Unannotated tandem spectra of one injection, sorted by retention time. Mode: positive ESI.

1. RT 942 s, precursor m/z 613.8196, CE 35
m/z | I
595.073 | 999
572.361 | 701
584.713 | 654
596.267 | 520
569.776 | 460
359.248 | 204
568.077 | 111

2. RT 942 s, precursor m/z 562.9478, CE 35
m/z | I
544.281 | 999
553.391 | 781
477.891 | 683
523.301 | 453
554.561 | 296
503.167 | 183
386.459 | 169
534.881 | 155
545.093 | 135
542.163 | 81
336.853 | 60

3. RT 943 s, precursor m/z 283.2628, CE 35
m/z | I
265.214 | 999
254.933 | 135
241.995 | 85
135.046 | 83
213.164 | 60
137.164 | 55
197.209 | 45
176.954 | 44
266.901 | 39
171.111 | 38
259.731 | 33
163.190 | 33
95.090 | 33
165.094 | 31

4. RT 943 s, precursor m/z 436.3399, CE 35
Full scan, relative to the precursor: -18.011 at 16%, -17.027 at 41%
m/z | I
391.018 | 999
394.949 | 272
327.206 | 84
381.222 | 54
382.279 | 54
419.128 | 32

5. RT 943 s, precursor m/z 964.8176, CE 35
m/z | I
787.206 | 999

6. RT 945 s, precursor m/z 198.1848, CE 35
m/z | I
107.081 | 999
96.940 | 820
135.034 | 541
156.903 | 485
180.070 | 469
80.941 | 423
121.054 | 370
94.862 | 290
156.094 | 288
109.095 | 262
82.984 | 145
128.074 | 133
142.084 | 123
125.166 | 80
137.094 | 66
111.091 | 61
110.002 | 53

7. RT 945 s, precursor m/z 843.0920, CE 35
m/z | I
811.274 | 999
720.923 | 670
802.377 | 427
549.143 | 314

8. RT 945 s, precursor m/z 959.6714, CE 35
m/z | I
944.853 | 999
750.618 | 358
923.071 | 178
913.826 | 129

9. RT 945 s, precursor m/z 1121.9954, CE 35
m/z | I
990.070 | 999
878.127 | 292
890.142 | 160
789.984 | 103
1107.283 | 100
876.333 | 90
991.208 | 85
766.163 | 72
758.086 | 68
970.688 | 54
779.263 | 52
879.236 | 52
553.956 | 51
708.718 | 45
900.025 | 41
891.426 | 39
1089.865 | 38
678.543 | 35

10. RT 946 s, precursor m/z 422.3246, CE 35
m/z | I
391.119 | 999
380.988 | 249
283.316 | 120
405.146 | 92
316.214 | 40
376.119 | 39
225.112 | 35

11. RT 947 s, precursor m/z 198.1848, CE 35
m/z | I
83.028 | 999
97.001 | 885
121.031 | 678
94.974 | 614
107.084 | 558
156.915 | 556
180.227 | 520
80.943 | 301
93.063 | 290
68.984 | 277
96.034 | 252
142.042 | 248
113.937 | 210
99.959 | 208
156.160 | 204
79.060 | 192
163.054 | 182
109.057 | 158
151.883 | 152
124.977 | 113
139.035 | 112
66.957 | 104
71.935 | 91
71.087 | 85
85.868 | 61
170.117 | 46
129.102 | 42
112.968 | 34

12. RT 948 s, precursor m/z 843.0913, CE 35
m/z | I
824.455 | 999
488.645 | 394
797.243 | 282

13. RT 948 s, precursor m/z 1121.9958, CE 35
m/z | I
990.113 | 999
878.172 | 477
991.175 | 267
890.289 | 250
666.706 | 153
778.073 | 150
791.462 | 121
766.303 | 114
969.849 | 55
567.297 | 40
654.471 | 36

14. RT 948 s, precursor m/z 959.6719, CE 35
m/z | I
935.367 | 999
936.555 | 251
915.561 | 210
806.043 | 101
914.681 | 71

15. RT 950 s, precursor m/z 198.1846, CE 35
m/z | I
156.827 | 999
97.039 | 973
121.067 | 602
83.018 | 569
107.059 | 519
180.046 | 484
92.959 | 411
80.888 | 408
125.048 | 251
163.094 | 221
68.972 | 212
138.947 | 209
135.049 | 180
94.880 | 175
124.137 | 173
128.147 | 168
110.019 | 157
170.129 | 151
99.972 | 140
181.216 | 110
114.155 | 101
142.046 | 73
85.030 | 60
82.100 | 35
78.995 | 34
90.962 | 31

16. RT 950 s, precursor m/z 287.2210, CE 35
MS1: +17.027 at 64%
m/z | I
269.004 | 999
199.058 | 599
223.020 | 478
241.012 | 381
187.060 | 366
225.089 | 355
259.112 | 317
245.010 | 303
128.148 | 285
270.252 | 281
174.946 | 256
217.131 | 217
133.083 | 186
245.970 | 161
185.083 | 144
257.229 | 139
226.804 | 110
250.958 | 98
163.096 | 98
261.286 | 96
256.140 | 95
111.028 | 83
125.146 | 79
142.977 | 67
243.275 | 61
246.921 | 60
231.170 | 59
213.097 | 54
242.101 | 50
147.152 | 46
263.966 | 34

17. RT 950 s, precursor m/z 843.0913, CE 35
m/z | I
770.754 | 999
391.631 | 264
597.821 | 225
795.222 | 215

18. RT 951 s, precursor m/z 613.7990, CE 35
m/z | I
595.949 | 999
570.039 | 885
500.741 | 646
600.860 | 456
457.130 | 311
324.000 | 302
325.344 | 267
344.970 | 231
223.264 | 206
309.171 | 167
397.188 | 112
339.706 | 112

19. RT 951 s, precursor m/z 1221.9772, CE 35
m/z | I
1090.092 | 999
990.142 | 715
978.315 | 333
878.091 | 313
890.072 | 156
1091.202 | 138
766.038 | 118
979.221 | 105
990.991 | 103
891.050 | 83
858.166 | 58
1185.573 | 56
1108.175 | 51
666.130 | 48
677.999 | 42
879.110 | 38
957.966 | 32

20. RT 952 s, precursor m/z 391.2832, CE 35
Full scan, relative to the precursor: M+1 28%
m/z | I
148.957 | 999
280.067 | 502
381.244 | 326
351.144 | 225
278.749 | 151
166.952 | 145
375.364 | 120
120.935 | 87
145.062 | 75
257.120 | 62

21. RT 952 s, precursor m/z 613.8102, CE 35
m/z | I
596.843 | 999
600.609 | 887
576.148 | 499
507.411 | 445
590.295 | 433
595.007 | 317
595.812 | 198
271.000 | 104
594.282 | 104

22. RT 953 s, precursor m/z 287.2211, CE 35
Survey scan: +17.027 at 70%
m/z | I
268.999 | 999
222.976 | 525
224.903 | 483
246.225 | 455
214.103 | 378
240.978 | 272
229.236 | 263
231.065 | 182
161.116 | 178
206.902 | 171
87.011 | 157
270.972 | 155
199.057 | 153
163.201 | 149
202.972 | 117
280.078 | 113
149.091 | 111
187.143 | 105
159.153 | 81
124.985 | 77
108.887 | 55
234.068 | 54
126.976 | 32

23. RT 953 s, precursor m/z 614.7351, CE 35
m/z | I
381.424 | 999
578.648 | 681
596.851 | 649
597.880 | 453
569.887 | 273
580.623 | 245
264.993 | 244
568.212 | 212
550.989 | 206

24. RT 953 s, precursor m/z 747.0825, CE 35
m/z | I
723.664 | 999
724.706 | 413
732.759 | 331
700.808 | 169
309.247 | 161

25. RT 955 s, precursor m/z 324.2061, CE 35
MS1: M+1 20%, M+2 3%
m/z | I
268.145 | 999
212.112 | 35

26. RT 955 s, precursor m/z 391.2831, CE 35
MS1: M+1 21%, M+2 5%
m/z | I
148.992 | 999
150.014 | 643
279.929 | 523
351.061 | 348
261.802 | 288
302.781 | 204
279.027 | 152
207.077 | 152
167.927 | 144
199.068 | 82
275.056 | 80
271.062 | 74

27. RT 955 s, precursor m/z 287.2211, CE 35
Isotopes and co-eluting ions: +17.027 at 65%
m/z | I
269.175 | 999
225.145 | 610
175.004 | 388
198.929 | 377
227.120 | 360
173.216 | 185
243.268 | 126
231.066 | 124
246.215 | 116
186.929 | 115
223.030 | 113
202.945 | 104
242.078 | 103
149.089 | 95
188.890 | 94
214.202 | 91
255.862 | 81
250.801 | 80
255.122 | 80
160.973 | 75
247.227 | 72
85.079 | 58
267.324 | 50
197.244 | 46
197.914 | 45
191.084 | 41
177.208 | 32

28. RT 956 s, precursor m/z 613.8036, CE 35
m/z | I
605.334 | 999
518.044 | 787
355.275 | 483
455.436 | 481
331.096 | 470
286.811 | 441
397.404 | 337
595.896 | 280
559.033 | 219
470.308 | 206
371.265 | 151
554.856 | 144
607.226 | 136
597.450 | 127

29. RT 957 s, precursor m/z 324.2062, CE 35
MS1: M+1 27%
m/z | I
268.177 | 999
212.047 | 33

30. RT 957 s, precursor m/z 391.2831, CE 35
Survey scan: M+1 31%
m/z | I
148.987 | 999
149.972 | 512
280.085 | 363
278.931 | 345
166.813 | 249
260.977 | 225
351.013 | 197
375.073 | 179
261.885 | 150
374.296 | 51
225.034 | 39
288.904 | 36
346.229 | 32
159.196 | 32

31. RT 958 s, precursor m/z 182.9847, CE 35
m/z | I
141.921 | 999

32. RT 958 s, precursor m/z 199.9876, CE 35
m/z | I
158.924 | 999

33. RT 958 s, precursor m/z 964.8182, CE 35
m/z | I
956.485 | 999
896.476 | 403
891.601 | 350
918.438 | 230

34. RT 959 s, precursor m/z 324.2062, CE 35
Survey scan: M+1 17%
m/z | I
268.243 | 999

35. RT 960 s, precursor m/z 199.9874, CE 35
m/z | I
158.921 | 999
182.035 | 32

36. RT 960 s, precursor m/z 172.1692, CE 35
m/z | I
130.931 | 999
154.060 | 112
154.802 | 56

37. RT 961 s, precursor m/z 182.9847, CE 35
m/z | I
141.861 | 999

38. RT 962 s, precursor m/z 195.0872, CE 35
m/z | I
138.056 | 999
176.971 | 99
132.919 | 91
88.955 | 47
154.019 | 34
151.175 | 31

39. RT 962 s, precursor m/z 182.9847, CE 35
m/z | I
141.906 | 999

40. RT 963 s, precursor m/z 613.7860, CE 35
m/z | I
574.747 | 999
572.094 | 654
472.719 | 528
397.489 | 471
595.207 | 462
455.420 | 432
227.285 | 429
601.776 | 371
586.116 | 361

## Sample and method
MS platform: LTQ-FT (Thermo Fisher Scientific)
This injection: a blank or control run
Study: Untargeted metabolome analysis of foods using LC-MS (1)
